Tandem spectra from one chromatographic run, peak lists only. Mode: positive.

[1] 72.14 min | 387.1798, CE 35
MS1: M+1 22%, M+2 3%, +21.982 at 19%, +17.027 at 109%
mz,intensity
379.4458,3
371.1774,2
370.2415,46
369.2167,7
355.0484,2
341.1005,4
326.0610,1
325.2000,4
306.1267,2
299.3553,2
286.2353,1
284.2211,3
282.1389,42
281.0865,100
272.0080,2
266.2501,21
265.0970,30
263.9654,44
262.9737,73
256.2306,2
248.2776,1
246.2318,5
244.9110,10
234.0364,10
233.0258,16
215.8136,6
204.0580,6
203.0445,4
178.8078,2
145.8837,5
144.9465,10
136.8509,7
127.8895,12
126.9627,42
119.9748,7
118.9459,8

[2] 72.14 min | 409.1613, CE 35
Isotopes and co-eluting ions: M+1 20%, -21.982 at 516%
mz,intensity
391.3932,11
390.4701,3
389.0250,1
379.1638,7
376.1819,3
368.0156,3
365.3489,2
349.1445,13
328.3897,2
321.0920,3
317.0425,1
302.3598,1
292.0495,2
289.1496,100
282.9971,2
267.1863,3
266.1017,2
265.0610,3
251.2216,2
244.9305,1
229.1317,2
159.0585,2
135.1651,2

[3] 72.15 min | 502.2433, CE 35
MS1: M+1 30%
mz,intensity
494.2216,1
486.5464,1
485.3864,3
484.5002,2
467.4155,1
441.2670,4
405.7882,5
388.2531,100
387.1711,65
373.0528,2
369.9517,3
369.0200,9
341.1418,1
291.3510,1
282.0128,4
281.0828,2
264.2278,2
263.1761,3
247.2702,2
233.2090,1
175.1850,1

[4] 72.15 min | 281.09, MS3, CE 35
mz,intensity
271.4647,10
263.0515,100
244.6829,6
232.9755,2
136.8343,25
126.8859,5
119.0283,46
96.7097,16

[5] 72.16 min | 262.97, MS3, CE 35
mz,intensity
245.0598,100
233.0510,52
119.0719,74

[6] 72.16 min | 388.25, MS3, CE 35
mz,intensity
282.1719,100
281.2094,78
263.0176,16
157.1303,37
137.1205,18
120.0128,19

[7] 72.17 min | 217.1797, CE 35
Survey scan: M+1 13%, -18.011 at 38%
mz,intensity
199.0390,100
189.0801,4
133.0872,1
130.0569,3

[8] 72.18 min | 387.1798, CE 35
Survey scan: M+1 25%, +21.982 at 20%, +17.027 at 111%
mz,intensity
370.3289,84
369.6996,9
353.3041,4
352.1929,4
341.2185,4
340.0472,7
332.2630,2
325.2778,4
315.2584,6
289.0265,3
283.9149,1
282.0158,90
281.0558,100
272.0873,1
266.2187,46
265.2391,31
264.0478,79
262.9925,99
256.9238,2
254.9744,2
251.1695,3
248.9584,2
247.8987,2
246.1981,20
244.9417,14
239.0891,3
233.9037,18
233.0775,12
223.0523,16
184.8191,2
172.7929,3
145.9722,8
144.9734,8
128.0085,16
119.9359,9
118.9200,16

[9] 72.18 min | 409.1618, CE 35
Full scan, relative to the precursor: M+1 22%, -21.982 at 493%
mz,intensity
392.4247,5
391.3927,16
390.7116,20
377.2565,5
372.8604,4
338.3853,7
310.3443,6
302.2662,14
291.2819,2
289.1540,100
274.8212,3
265.0508,3
259.2518,4
255.3048,5
251.2989,3
183.0205,2
171.0209,2
134.9828,3

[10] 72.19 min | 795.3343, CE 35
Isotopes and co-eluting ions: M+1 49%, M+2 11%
mz,intensity
783.4086,100
781.4717,27
778.6548,17
777.6887,30
774.7960,8
773.8096,11
773.1506,8
772.3351,50
771.1723,27
767.3918,8
758.5726,8
752.5721,38
743.8093,5
742.6742,6
741.8864,20
712.8467,26
712.0662,15
709.2861,19
699.2358,11
697.3587,5
685.6291,6
681.2991,7
680.6425,13
671.6048,16
652.2484,5
651.4828,18
559.5015,10
536.6879,3
527.7769,31
511.1620,23
430.3406,12
423.5217,3
410.2496,24
409.2980,98
321.8717,4
300.3253,11

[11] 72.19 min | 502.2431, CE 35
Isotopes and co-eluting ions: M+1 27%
mz,intensity
486.7008,1
485.4223,7
484.1602,2
467.1670,2
449.4531,4
403.2818,8
388.1657,100
387.2073,100
361.7750,3
361.1305,1
354.3290,4
281.7306,4
281.0301,2
267.0483,4
265.3199,2
263.2002,3
249.1418,3
214.9140,1
202.9952,2

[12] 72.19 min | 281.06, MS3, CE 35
mz,intensity
263.0210,100
245.0197,4
202.6453,5
159.6592,3
145.1216,6
127.1051,17
118.8978,59
97.0314,8

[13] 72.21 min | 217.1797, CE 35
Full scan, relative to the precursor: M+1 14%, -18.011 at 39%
mz,intensity
200.1883,3
199.0640,100
175.1301,1
171.0743,1
169.0509,5
133.1379,3

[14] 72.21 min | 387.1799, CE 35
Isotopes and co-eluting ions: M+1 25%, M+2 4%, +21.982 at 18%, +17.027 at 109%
mz,intensity
374.6998,2
370.2707,51
369.1898,19
353.0810,2
344.3217,2
342.2331,2
341.3250,7
328.3879,4
295.3433,1
283.1503,1
282.1285,61
281.0673,100
271.3404,3
270.2206,2
266.2163,11
265.2307,26
264.0211,30
263.0258,41
254.9604,3
247.0962,1
246.2130,6
245.0303,9
234.0561,7
232.8871,11
223.1150,7
215.9832,4
209.0674,2
204.0253,4
202.9688,4
197.0235,2
145.0708,9
138.1065,1
137.1644,2
126.9645,18
119.0250,11

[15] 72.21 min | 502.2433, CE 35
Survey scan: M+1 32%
mz,intensity
488.8988,3
485.3942,7
484.6730,8
482.0851,1
470.0727,6
458.8998,3
443.3884,3
406.0164,6
388.1832,100
387.1786,100
378.4594,4
374.3429,2
370.1912,3
369.2114,6
351.1583,2
340.9958,3
337.3752,2
305.0802,4
281.8985,2
280.9498,2
268.3216,3
267.1500,4

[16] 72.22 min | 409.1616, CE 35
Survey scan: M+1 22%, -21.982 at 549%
mz,intensity
391.4749,12
381.3277,6
380.3062,2
379.1656,7
371.4061,3
359.0538,6
356.3262,2
352.3270,2
349.2665,3
337.3776,2
324.3470,1
294.2881,2
290.2178,8
289.2025,100
283.2565,2
265.2709,3
258.1027,5
252.7225,2
251.2383,13
245.1188,5
223.0162,2
190.1849,2
187.1657,4
162.9600,3

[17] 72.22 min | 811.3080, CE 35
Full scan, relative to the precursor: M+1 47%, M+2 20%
mz,intensity
799.2740,46
772.4490,14
756.7141,100
750.7209,63
739.0384,83
725.3519,37
720.1591,17
714.7191,40
681.4433,26
621.5551,11
594.6447,25
564.0170,10
527.2026,13

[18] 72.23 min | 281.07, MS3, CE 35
mz,intensity
263.1239,100
244.8793,21
232.8179,19
214.5470,19
118.9799,11
109.0041,13
96.9814,19

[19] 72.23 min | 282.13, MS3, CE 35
mz,intensity
264.2267,100
215.9449,19
137.1326,50
128.1841,31
127.0126,11

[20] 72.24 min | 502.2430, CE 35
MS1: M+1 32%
mz,intensity
483.5878,2
440.5266,1
387.1296,100
369.1268,7
281.1459,9
267.1406,2
263.1494,3
218.1538,1

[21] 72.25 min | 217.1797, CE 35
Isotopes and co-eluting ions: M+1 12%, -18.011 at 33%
mz,intensity
208.0288,4
206.0246,5
200.1544,4
199.0179,100
189.1088,3
182.0956,2
175.9331,2
171.1115,2
155.1626,4
146.9433,2
127.1075,4
110.9740,2
104.9204,1
100.9318,1
70.0038,1

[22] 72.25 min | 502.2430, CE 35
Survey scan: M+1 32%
mz,intensity
486.3845,3
389.0165,5
388.2679,2
387.1335,100
371.1330,1
369.2312,6
355.1356,2
281.1682,6
267.2620,1
265.1679,1
263.0621,2

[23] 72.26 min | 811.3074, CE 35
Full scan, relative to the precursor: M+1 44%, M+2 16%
mz,intensity
801.9411,44
783.8043,75
680.2169,69
671.2659,100
559.4312,29

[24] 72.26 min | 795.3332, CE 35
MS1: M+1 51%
mz,intensity
777.7036,12
761.4351,54
757.1793,100
741.9445,72
659.6685,21
625.5867,12
528.0397,27
448.7147,28
410.3230,23
409.3377,35

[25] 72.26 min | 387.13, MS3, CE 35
mz,intensity
369.3798,50
281.0845,100
265.2338,65
263.3542,38
262.7191,48
247.0772,3
245.0451,27
232.8253,18
214.8638,11
172.9870,5
144.8428,17
136.9883,11
126.9413,24
119.2909,5

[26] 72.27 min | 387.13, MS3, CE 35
mz,intensity
281.1130,100
265.2729,22
262.8193,49
245.1152,16
233.0644,29
214.7860,3
157.1819,9
144.6600,10
126.7801,18
118.9629,6

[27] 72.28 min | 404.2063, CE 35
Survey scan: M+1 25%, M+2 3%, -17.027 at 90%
mz,intensity
387.2019,100
369.1569,1
355.2287,1

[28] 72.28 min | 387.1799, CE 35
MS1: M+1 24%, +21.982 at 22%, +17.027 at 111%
mz,intensity
369.2538,30
356.3229,1
341.0014,5
339.3144,1
327.7684,1
296.3449,1
283.2352,2
281.0827,100
266.9425,2
265.1225,18
262.9441,55
255.0168,2
245.1238,8
232.9863,19
214.7991,3
203.0925,4
172.9819,2
144.9089,11
136.9069,8
126.9141,25
118.9600,13

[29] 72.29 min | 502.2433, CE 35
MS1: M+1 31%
mz,intensity
484.3094,3
456.0819,1
387.2074,100
369.1837,7
311.1631,2
281.1950,3
266.9502,2
263.1237,3

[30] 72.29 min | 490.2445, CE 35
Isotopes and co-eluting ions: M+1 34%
mz,intensity
477.8065,3
472.3973,14
471.7931,7
471.1199,7
455.0019,3
446.4905,2
444.2247,6
441.3426,2
430.1831,3
429.3393,3
417.3571,5
409.2583,4
401.2117,3
387.2149,100
383.3786,7
376.9942,2
375.4626,2
374.6896,3
369.4012,11
362.1299,2
356.2417,4
350.3048,2
349.0823,7
325.2289,3
306.2229,2
303.3242,3
281.2587,17
279.0439,2
265.2325,5
244.8744,3
231.2898,3
223.1461,2
203.1154,4
201.1930,2
196.9375,6
147.9767,4

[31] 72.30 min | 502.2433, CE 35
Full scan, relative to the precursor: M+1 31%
mz,intensity
486.1193,3
458.2808,1
389.1182,3
387.1917,100
369.1767,6
355.2757,1
281.1302,6
267.0453,2
263.0626,4

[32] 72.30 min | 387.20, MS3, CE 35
mz,intensity
369.1357,16
358.2688,1
281.0845,100
265.0804,8
263.0297,52
244.9301,13
233.0734,31
222.8907,1
221.1860,2
214.7356,3
202.9542,6
197.3299,4
185.1454,3
147.0605,4
145.0346,5
136.7526,7
127.0134,17
119.0493,11

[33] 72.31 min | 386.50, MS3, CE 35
mz,intensity
368.4977,94
342.7980,24
265.2307,84
244.8737,74
223.4150,61
221.1788,96
189.7500,100
127.0611,55
118.9961,79

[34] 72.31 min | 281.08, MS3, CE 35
mz,intensity
263.0372,100
245.1648,1
233.1695,4
221.3017,5
214.4750,7
202.0594,5
145.1045,7
137.0515,18
126.8884,6
119.0218,57
113.9907,3
96.7834,14

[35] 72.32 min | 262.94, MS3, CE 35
mz,intensity
244.9575,100
233.2256,22
136.8921,11
127.0465,9
119.0633,45

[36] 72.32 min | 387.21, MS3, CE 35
mz,intensity
285.4529,10
281.1277,100
265.2041,14
262.9319,77
245.1433,14
233.0270,30
214.9517,21
203.1844,22
184.9230,10
173.1763,14
157.3456,6
144.9272,14
127.1402,13

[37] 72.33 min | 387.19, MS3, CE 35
mz,intensity
368.6774,11
281.1136,100
262.9099,31
245.0966,16
233.0773,8
126.8591,17

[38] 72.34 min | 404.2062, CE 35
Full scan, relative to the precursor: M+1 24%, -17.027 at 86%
mz,intensity
387.1360,100
369.1304,2
355.4048,1
281.0854,1

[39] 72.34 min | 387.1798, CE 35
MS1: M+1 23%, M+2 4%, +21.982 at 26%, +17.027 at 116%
mz,intensity
369.2356,33
368.3406,4
351.0838,1
342.3424,1
341.2878,4
338.2155,1
283.3293,2
281.1134,100
270.8325,1
267.1001,2
265.1549,24
262.9771,49
249.1938,1
245.0628,10
237.2247,2
232.9689,19
228.1871,2
223.0101,1
221.1996,2
215.1013,2
203.0817,6
184.9810,2
172.9980,3
144.8661,5
137.1060,3
126.9948,14
118.8974,16

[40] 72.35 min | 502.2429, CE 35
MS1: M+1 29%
mz,intensity
484.2538,1
395.0835,1
387.2469,100
369.1912,4
281.0341,6
267.0753,3
265.2690,1
263.1134,5
218.0828,1

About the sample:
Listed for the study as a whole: food metagenome, blank sample
Acquired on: LTQ-FT (Thermo Fisher Scientific)
This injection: food: Cheese (Parmesan); organism: food metagenome
Title: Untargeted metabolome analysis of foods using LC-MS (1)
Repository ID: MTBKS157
